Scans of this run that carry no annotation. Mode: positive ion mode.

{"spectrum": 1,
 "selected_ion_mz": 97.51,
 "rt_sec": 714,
 "data": {"77.0017": 15, "86.0069": 100, "88.0048": 8, "88.9528": 7, "90.9481": 10, "95.0124": 10}}

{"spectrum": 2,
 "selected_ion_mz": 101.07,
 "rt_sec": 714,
 "data": {"76.9337": 3, "79.9976": 3, "83.0495": 3, "86.9417": 2, "89.0025": 100, "90.0012": 40, "98.0077": 48, "99.0065": 17, "101.0713": 52}}

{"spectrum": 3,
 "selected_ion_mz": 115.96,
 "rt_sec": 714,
 "data": {"92.9487": 100}}

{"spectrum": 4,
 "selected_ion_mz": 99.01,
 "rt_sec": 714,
 "data": {"77.9994": 16, "78.9994": 3, "87.0046": 92, "88.0048": 100, "90.9483": 6, "96.0098": 8, "97.0099": 37}}

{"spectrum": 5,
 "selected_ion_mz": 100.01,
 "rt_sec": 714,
 "data": {"76.9337": 3, "78.9997": 7, "79.9973": 3, "83.0861": 8, "84.9463": 3, "88.0048": 100, "89.0025": 75, "97.0100": 44, "98.0077": 26}}

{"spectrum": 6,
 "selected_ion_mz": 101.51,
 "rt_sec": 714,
 "data": {"77.9411": 5, "79.0185": 33, "88.0237": 10, "89.0025": 5, "90.0012": 100, "99.0063": 50}}

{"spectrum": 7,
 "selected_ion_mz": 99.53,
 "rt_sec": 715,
 "data": {"78.9996": 3, "84.9463": 3, "88.0048": 100, "97.0099": 32}}

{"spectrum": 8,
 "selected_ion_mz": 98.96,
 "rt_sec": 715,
 "data": {"77.9993": 18, "78.9995": 2, "84.9466": 2, "87.0046": 100, "88.0047": 45, "90.9479": 9, "96.0099": 10, "97.0100": 16}}

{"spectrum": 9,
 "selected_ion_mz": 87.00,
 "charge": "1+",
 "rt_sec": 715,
 "data": {"77.9996": 23, "85.0074": 100}}

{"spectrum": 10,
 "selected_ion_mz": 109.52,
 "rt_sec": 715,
 "data": {"77.9994": 16, "85.0074": 4, "86.0070": 6, "87.0046": 100, "90.9481": 3, "96.0098": 7}}

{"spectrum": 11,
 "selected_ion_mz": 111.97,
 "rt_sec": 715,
 "data": {"79.9972": 5, "88.0048": 9, "88.9531": 6, "89.0025": 100, "97.0099": 5, "98.0077": 54, "107.0129": 3, "111.9687": 7}}

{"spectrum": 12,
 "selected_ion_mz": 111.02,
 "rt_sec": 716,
 "data": {"78.9994": 5, "87.0046": 4, "88.0047": 100, "97.0100": 37}}

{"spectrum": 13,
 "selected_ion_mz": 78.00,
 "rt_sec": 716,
 "data": {"75.4967": 100, "77.9993": 77}}

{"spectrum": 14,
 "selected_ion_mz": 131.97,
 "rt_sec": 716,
 "data": {"88.0048": 11, "89.0026": 5, "90.9037": 100, "90.9481": 4, "97.0099": 5, "98.0076": 4, "99.0036": 2, "108.9141": 8, "113.9640": 16, "115.9645": 3, "121.9663": 6, "122.0195": 5}}

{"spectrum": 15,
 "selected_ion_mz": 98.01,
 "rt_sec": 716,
 "data": {"77.9995": 21, "86.0069": 6, "87.0046": 100, "90.9483": 12, "96.0098": 6}}

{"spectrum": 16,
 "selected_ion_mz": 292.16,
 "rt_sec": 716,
 "data": {"84.9602": 8, "93.0549": 5, "152.9440": 6, "184.8845": 14, "201.8862": 8, "202.8977": 7, "228.8743": 100, "246.8844": 60, "268.8702": 25, "286.8814": 13}}

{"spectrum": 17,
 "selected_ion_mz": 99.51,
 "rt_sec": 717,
 "data": {"78.9995": 4, "87.0048": 2, "88.0048": 100, "97.0101": 46}}

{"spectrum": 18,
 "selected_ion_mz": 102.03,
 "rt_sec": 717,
 "data": {"79.0185": 100, "88.0237": 27, "90.0012": 19, "91.0014": 11, "99.0065": 7, "100.0061": 3}}

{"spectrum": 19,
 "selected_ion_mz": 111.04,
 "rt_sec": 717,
 "data": {"78.9995": 5, "87.0046": 6, "88.0048": 100, "97.0100": 46}}

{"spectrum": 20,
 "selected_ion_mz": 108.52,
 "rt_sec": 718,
 "data": {"77.0018": 22, "81.0705": 9, "84.0103": 5, "85.0074": 19, "86.0071": 100, "88.0047": 5, "95.0124": 8, "97.9664": 4}}

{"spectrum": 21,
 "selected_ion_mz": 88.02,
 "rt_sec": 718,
 "data": {"77.0018": 25, "85.0074": 12, "86.0070": 100}}

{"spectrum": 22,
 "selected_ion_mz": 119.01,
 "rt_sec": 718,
 "data": {"76.0023": 5, "76.9337": 5, "77.9338": 12, "79.0551": 3, "83.9304": 4, "84.9604": 4, "85.0074": 94, "85.9462": 3, "90.0050": 2, "90.9482": 3, "91.0548": 100, "94.0127": 5, "95.9444": 3, "96.1162": 2, "97.0159": 3, "110.1017": 3, "113.9640": 9}}

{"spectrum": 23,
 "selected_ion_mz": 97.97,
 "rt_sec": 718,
 "data": {"77.9993": 17, "86.0069": 9, "87.0046": 100, "90.9482": 9, "96.0098": 7}}

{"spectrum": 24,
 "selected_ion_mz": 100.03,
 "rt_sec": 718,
 "data": {"76.9336": 4, "78.9993": 2, "79.9969": 2, "83.0860": 3, "84.9465": 3, "86.0042": 8, "88.0048": 100, "89.0024": 64, "97.0100": 51, "98.0078": 28, "98.1357": 2}}

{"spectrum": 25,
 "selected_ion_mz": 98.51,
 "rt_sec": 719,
 "data": {"77.9993": 17, "87.0046": 100, "90.9484": 3, "96.0097": 9}}

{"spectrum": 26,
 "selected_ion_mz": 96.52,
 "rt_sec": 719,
 "data": {"76.0023": 8, "85.0074": 100, "87.0046": 13, "88.9529": 2, "90.9483": 24, "94.0127": 10}}

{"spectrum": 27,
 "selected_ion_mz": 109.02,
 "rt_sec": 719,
 "data": {"77.0018": 20, "81.0342": 3, "81.0705": 4, "84.0102": 4, "86.0070": 100, "95.0119": 7}}

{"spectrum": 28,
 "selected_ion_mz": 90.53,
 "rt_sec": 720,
 "data": {"78.9994": 5, "79.0185": 6, "84.9463": 11, "87.0046": 7, "88.0048": 100}}

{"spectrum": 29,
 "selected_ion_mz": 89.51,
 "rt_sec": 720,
 "data": {"77.9994": 20, "87.0046": 100}}

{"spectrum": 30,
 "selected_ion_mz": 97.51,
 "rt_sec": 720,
 "data": {"77.0018": 19, "86.0070": 100, "88.9528": 8, "90.9483": 9, "95.0124": 7}}

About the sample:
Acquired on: Q Exactive
Method: Q Exactive
Dose: 10 nM
Run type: standard
Material: mixture of 137 standard compounds
Title: 137 Standarts QE No Background
Keywords: Calibration Curve, 137 Standards
